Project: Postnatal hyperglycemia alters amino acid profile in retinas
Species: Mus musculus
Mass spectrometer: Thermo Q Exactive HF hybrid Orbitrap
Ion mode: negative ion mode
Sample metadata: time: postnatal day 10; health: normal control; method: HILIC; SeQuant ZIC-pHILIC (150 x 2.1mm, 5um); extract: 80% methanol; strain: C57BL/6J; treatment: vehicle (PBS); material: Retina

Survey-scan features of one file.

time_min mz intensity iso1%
24.50 767.4139 2.4e4 -
24.50 166.9962 2.3e4 -
24.50 409.8859 1.7e4 -
24.50 707.7702 1.7e4 -
24.52 101.0032 1.1e5 -
24.52 162.9975 4.2e4 -
24.52 789.4049 3.6e4 -
24.52 295.9065 3.5e4 -
24.52 844.7215 3.0e4 21
24.52 908.7061 2.8e4 -
24.52 134.9844 2.5e4 -
24.52 122.9916 2.4e4 -
24.52 897.7046 2.4e4 -
24.52 228.9947 2.4e4 -
24.52 188.9865 2.2e4 -
24.52 185.0136 1.7e4 -
24.54 312.9140 1.0e5 -
24.54 228.9571 9.4e4 -
24.54 791.7395 4.0e4 -
24.54 526.8284 3.5e4 -
24.54 420.8769 2.6e4 -
24.54 228.9924 2.1e4 -
24.54 178.9744 1.6e4 -
24.56 356.9038 1.4e5 6
24.56 250.9393 1.4e5 4
24.56 824.7267 1.3e5 14
24.56 559.8145 7.0e4 -
24.56 202.9518 5.8e4 -
24.56 431.8678 4.4e4 -
24.56 401.3694 4.3e4 -
24.56 368.3836 4.1e4 -
24.56 186.9713 3.7e4 -
24.56 654.7884 3.0e4 -
24.56 515.8503 2.1e4 -
24.56 838.0572 1.9e4 -
24.56 666.2809 1.9e4 -
24.56 222.8539 1.8e4 -
24.56 160.9638 1.7e4 -
24.56 749.7614 1.6e4 -
24.59 506.8322 1.5e5 8
24.59 101.9877 1.1e5 -
24.59 484.8504 1.0e5 8
24.59 665.7795 8.9e4 -
24.59 378.8858 8.6e4 -
24.59 440.8860 8.3e4 -
24.59 389.8770 7.4e4 -
24.59 930.6915 6.6e4 -
24.59 685.7749 6.6e4 -
24.59 164.9633 5.7e4 -
24.59 579.8107 4.3e4 -
24.59 754.0834 4.2e4 -
24.59 683.4403 3.9e4 -
24.59 732.0923 3.5e4 -
24.59 462.8685 3.4e4 -
24.59 367.8946 3.0e4 -
24.59 568.8327 2.4e4 -
24.59 590.8151 1.9e4 -
24.59 495.8409 1.7e4 -
24.59 813.7359 1.7e4 -
24.59 873.3788 1.6e4 -
24.59 546.8505 1.6e4 -
24.59 451.8773 1.6e4 -
24.61 718.7618 1.1e5 12
24.61 546.8250 8.6e4 7
24.61 100.0005 7.8e4 -
24.61 314.8996 5.3e4 -
24.61 325.9035 2.9e4 -
24.61 802.7390 2.1e4 -
24.61 296.9075 1.9e4 -
24.61 143.9903 1.9e4 -
24.63 101.0024 1.4e5 -
24.63 102.9886 1.0e5 -
24.63 163.9623 6.0e4 -
24.63 185.9704 5.9e4 -
24.63 162.9960 5.5e4 -
24.63 738.7578 5.5e4 -
24.63 200.9564 3.9e4 -
24.63 92.0243 3.6e4 -
24.63 122.9906 3.3e4 -
24.63 166.9946 2.8e4 -
24.63 188.9847 2.7e4 -
24.63 504.8595 2.0e4 -
24.63 266.9288 1.6e4 -
24.65 453.8499 4.4e4 -
24.65 106.0398 2.8e4 -
24.65 526.8414 2.4e4 -
24.65 84.9895 2.1e4 -
24.65 402.8720 1.9e4 -
24.65 621.8148 1.9e4 -
24.65 601.8062 1.8e4 -
24.67 145.0054 3.6e4 -
24.67 91.0363 2.5e4 -
24.67 895.3701 2.0e4 -
24.70 101.0027 1.2e5 -
24.74 93.0177 5.2e4 -
24.76 673.7663 2.3e4 -
24.76 726.7492 2.2e4 -
24.76 693.7621 1.6e4 -
24.79 640.7799 1.7e4 -
24.81 620.7837 2.0e4 -
24.81 567.8012 1.9e4 -
24.81 461.8374 1.9e4 -
24.83 408.8547 1.1e5 9
24.83 355.8726 1.1e5 -
24.83 375.8689 7.2e4 -
24.83 628.7710 3.6e4 -
24.83 734.7360 2.8e4 -
24.83 840.7003 2.7e4 -
24.83 562.7990 2.3e4 -
24.83 397.8643 2.2e4 -
24.83 302.8903 1.6e4 -
24.85 522.8063 5.0e4 -
24.85 856.6737 1.8e4 -
24.85 342.8829 1.6e4 -
24.88 350.8699 1.1e5 6
24.88 363.8597 5.6e4 -
24.88 500.8245 4.0e4 -
24.88 456.8346 3.9e4 -
24.88 372.8777 2.6e4 -
24.88 383.8559 2.4e4 -
24.88 394.8599 1.7e4 -
24.90 310.8774 1.5e5 4
24.90 178.9331 1.5e5 -
24.90 424.8289 4.1e4 -
24.90 106.0399 4.0e4 -
24.90 538.7804 3.3e4 -
24.90 371.8465 2.3e4 -
24.90 644.7450 2.0e4 -
24.90 477.8110 1.7e4 -
24.90 456.8602 1.6e4 -
24.90 391.8429 1.6e4 -
24.92 432.8157 9.7e4 -
24.92 366.8439 6.5e4 -
24.92 288.8954 4.1e4 -
24.92 516.7983 2.6e4 -
24.92 472.8085 2.4e4 -
24.92 266.9134 2.3e4 -
24.92 554.7542 2.1e4 -
24.92 410.8339 1.8e4 -
24.92 578.7734 1.6e4 -
24.92 472.8341 1.5e4 -
24.95 326.8513 9.2e4 -
24.95 448.7898 5.7e4 -
24.95 388.8520 2.6e4 -
24.95 532.7724 2.3e4 -
24.95 488.7829 1.7e4 -
24.95 440.8028 1.6e4 -
24.97 260.8794 1.5e5 -
24.97 92.0205 8.6e4 -
24.97 304.8693 4.9e4 -
24.97 382.8179 4.2e4 -
24.97 156.9510 4.2e4 -
24.97 91.0051 2.2e4 -
24.97 262.8775 2.2e4 -
24.97 426.8077 1.7e4 -
24.97 570.7285 1.6e4 -
25.00 200.9410 1.4e5 -
25.00 342.8252 7.8e4 -
25.00 93.0177 5.3e4 -
25.00 464.7636 3.7e4 -
25.00 404.8257 3.0e4 -
25.00 504.7823 1.6e4 -
25.02 140.9385 3.1e4 -
25.02 398.7917 2.7e4 -
25.02 344.8233 1.7e4 -
25.05 480.7376 3.2e4 -
25.09 160.9843 4.2e4 -
25.12 198.8526 1.5e4 -
25.14 244.9312 3.8e4 -
25.16 160.9851 8.2e4 -
25.16 140.0040 5.4e4 -
25.16 96.0014 3.0e4 -
25.16 161.9436 2.5e4 -
25.16 94.9961 2.4e4 -
25.16 516.7207 1.7e4 -
25.19 91.0388 2.8e4 -
25.21 93.0177 6.0e4 -
25.26 161.9563 3.4e4 -
25.26 91.0052 2.5e4 -
25.26 556.7070 1.6e4 -
25.29 198.8535 6.4e4 -
25.29 575.6850 2.3e4 -
25.29 94.9965 1.8e4 -
25.31 358.7992 1.4e5 -
25.31 414.7656 5.1e4 -
25.31 496.7117 3.6e4 -
25.31 134.9149 3.0e4 -
25.31 91.0387 2.8e4 -
25.31 606.6858 2.2e4 51
25.31 117.0274 2.1e4 -
25.31 116.8891 1.8e4 -
25.31 161.0596 1.6e4 -
25.34 222.8847 1.3e5 -
25.34 96.9879 7.2e4 -
25.34 156.9384 2.8e4 -
25.34 738.6412 2.5e4 -
25.34 221.8899 2.0e4 -
25.34 568.6521 1.8e4 -
25.34 401.8193 1.8e4 -
25.34 117.0040 1.8e4 -
25.34 434.7356 1.8e4 -
25.36 160.9118 1.3e5 -
25.36 116.9803 1.0e5 -
25.36 420.7996 1.0e5 -
25.36 139.9449 9.5e4 -
25.36 514.6835 8.4e4 -
25.36 95.9678 4.5e4 -
25.36 120.9986 3.6e4 -
25.36 422.7977 3.5e4 -
25.36 524.7080 3.0e4 -
25.36 154.8792 2.4e4 -
25.36 798.6434 2.4e4 -
25.36 555.7077 2.3e4 -
25.36 486.7515 2.3e4 -
25.36 244.8927 2.3e4 -
25.36 774.5993 2.1e4 -
25.36 506.7287 2.1e4 -
25.36 482.7999 2.0e4 -
25.36 652.5961 2.0e4 -
25.36 120.0038 1.9e4 -
25.36 628.5211 1.7e4 -
25.36 456.7510 1.7e4 -
25.36 836.5992 1.5e4 -
25.38 240.8568 1.6e5 -
25.38 238.8645 1.3e5 -
25.38 282.8873 9.2e4 -
25.38 674.6428 7.8e4 -
25.38 340.8134 7.7e4 -
25.38 574.6865 7.5e4 -
25.38 159.9643 6.8e4 -
25.38 299.8646 6.8e4 -
25.38 278.8515 6.2e4 -
25.38 183.9645 6.0e4 -
25.38 194.9071 5.8e4 -
25.38 239.8622 5.0e4 -
25.38 698.6876 5.0e4 -
25.38 240.8628 4.2e4 -
25.38 736.6436 4.1e4 -
25.38 520.7563 3.9e4 -
25.38 712.5988 3.4e4 -
25.38 516.6813 2.7e4 -
25.38 201.9059 2.6e4 -
25.38 98.9475 2.4e4 -
25.38 370.8048 1.9e4 -
25.38 487.7511 1.7e4 -
25.38 173.9621 1.6e4 -
25.38 462.8165 1.5e4 -
25.40 116.9348 1.5e5 -
25.40 179.9286 1.3e5 -
25.40 432.7375 9.6e4 -
25.40 139.9436 7.9e4 -
25.40 236.7928 5.8e4 -
25.40 106.0399 5.5e4 -
25.40 458.7557 4.5e4 -
25.40 302.8576 3.7e4 -
25.40 576.6843 3.4e4 -
25.40 123.9795 3.0e4 -
25.40 232.9046 2.9e4 -
25.40 700.6853 2.5e4 -
25.40 354.8278 2.2e4 -
25.40 164.9506 2.0e4 -
25.40 232.8922 1.6e4 -
25.40 353.5463 1.6e4 -
25.40 197.9204 1.5e4 -
25.42 636.6869 1.1e5 18
25.42 218.9133 9.1e4 -
25.42 138.9904 6.1e4 -
25.42 212.8792 4.2e4 -
25.42 100.9635 3.5e4 -
25.42 540.7263 2.6e4 -
25.42 587.7081 2.1e4 -
25.42 517.7520 2.1e4 -
25.42 714.5969 1.9e4 -
25.42 467.7739 1.8e4 -
25.42 340.8298 1.6e4 -
25.44 598.7308 1.1e5 15
25.44 500.7720 1.0e5 -
25.44 476.7273 9.6e4 -
25.44 362.8601 8.6e4 -
25.44 382.8438 6.5e4 -
25.44 612.6421 5.5e4 -
25.44 338.8210 5.0e4 -
25.44 322.8413 4.4e4 -
25.44 378.7694 4.2e4 -
25.44 293.8308 3.9e4 -
25.44 140.9715 3.5e4 -
25.44 650.5984 3.2e4 -
25.44 144.9534 3.0e4 -
25.44 625.6635 2.0e4 -
25.44 620.7128 2.0e4 -
25.44 478.7255 1.9e4 -
25.44 142.9759 1.8e4 -
25.44 280.8503 1.8e4 -
25.44 905.0675 1.8e4 -
25.44 315.8432 1.6e4 -
25.44 838.5983 1.6e4 -
25.44 655.6644 1.5e4 -
25.46 242.8945 1.2e5 -
25.46 96.0015 4.9e4 -
25.46 360.7974 4.3e4 -
25.46 92.0242 3.8e4 -
25.46 202.9007 3.6e4 -
25.46 460.8181 3.5e4 -
25.46 222.8600 2.9e4 -
25.46 72.9799 2.5e4 -
25.46 194.9359 2.2e4 -
25.46 301.8628 2.1e4 -
25.46 675.6423 1.9e4 -
25.46 196.9251 1.9e4 -
25.46 416.7638 1.8e4 -
25.46 455.7517 1.7e4 -
25.46 568.7292 1.6e4 -
25.48 74.9666 1.1e5 -
25.48 172.9250 9.5e4 -
25.48 440.7695 5.2e4 -
25.48 254.8625 4.3e4 -
25.48 300.8651 3.9e4 -
25.48 614.6402 3.1e4 -
25.48 194.9485 2.5e4 -
25.48 812.5559 2.2e4 -
25.48 314.8507 2.1e4 -
25.48 217.9185 2.1e4 -
25.48 505.7298 2.1e4 -
25.48 202.9067 1.9e4 -
25.48 336.9291 1.6e4 -
25.50 236.7958 7.8e4 -
25.50 115.9744 7.4e4 -
25.50 198.8547 5.9e4 -
25.50 106.0399 5.8e4 -
25.50 141.9786 5.3e4 -
25.50 676.6410 3.8e4 -
25.50 402.8137 3.3e4 -
25.50 222.8576 3.1e4 -
25.50 182.9095 2.5e4 -
25.50 72.9574 2.2e4 -
25.50 154.8799 2.2e4 -
25.50 525.7067 2.1e4 -
25.50 850.5110 1.6e4 -
25.53 116.9805 1.3e5 -
25.53 236.9250 4.5e4 -
25.53 238.7915 1.6e4 -
25.53 174.9231 1.5e4 -
25.55 117.9537 3.5e4 -
25.55 134.9690 2.7e4 -
25.55 72.9796 2.1e4 -
25.55 190.8815 1.8e4 -
25.57 160.9842 8.1e4 -
25.57 140.0035 5.8e4 -
25.57 95.9670 3.5e4 -
25.57 91.0388 3.3e4 -
25.57 276.8946 1.8e4 -
25.57 656.6640 1.7e4 -
25.57 238.8846 1.6e4 -
25.61 116.9360 1.4e5 -
25.61 91.0055 2.3e4 -
25.61 202.9171 2.0e4 -
25.61 72.9573 1.6e4 -
25.63 116.9817 1.3e5 -
25.63 172.9161 7.5e4 -
25.63 96.0017 3.1e4 -
25.63 117.0274 1.8e4 -
25.67 91.0365 2.5e4 -
25.69 160.9122 6.0e4 -
25.72 116.9805 7.9e4 -
25.76 106.0399 4.8e4 -
25.83 116.9351 6.4e4 -
25.87 93.0177 5.2e4 -
25.97 94.9625 2.5e4 -
26.01 480.7377 2.4e4 -
26.04 342.8252 6.3e4 -
26.04 404.8258 2.8e4 -
26.04 464.7638 2.5e4 -
26.04 398.7918 2.5e4 -
26.04 94.9966 2.1e4 -
26.06 96.9763 6.8e4 -
26.06 94.9631 2.0e4 -
26.10 260.8795 1.0e5 -
26.10 262.8777 1.6e4 -
26.13 382.8179 2.9e4 -
26.15 304.8694 3.3e4 -
26.15 448.7900 2.9e4 -
26.15 388.8522 1.8e4 -
26.20 326.8514 6.8e4 -
26.20 178.9332 6.3e4 -
26.20 238.8884 2.5e4 -
26.22 366.8439 3.9e4 -
26.24 432.8158 2.9e4 -
26.24 94.9631 2.3e4 -
26.29 94.9961 2.4e4 -
26.29 91.0365 2.0e4 -
26.36 93.0178 5.3e4 -
26.36 114.9352 4.1e4 -
26.38 244.9055 1.2e5 4
26.38 310.8775 7.4e4 5
26.38 194.9515 2.0e4 -
26.45 288.8955 2.5e4 -
26.50 114.9352 3.5e4 -
26.52 344.8533 1.8e4 -
26.54 350.8700 4.4e4 -
26.54 416.8420 3.1e4 -
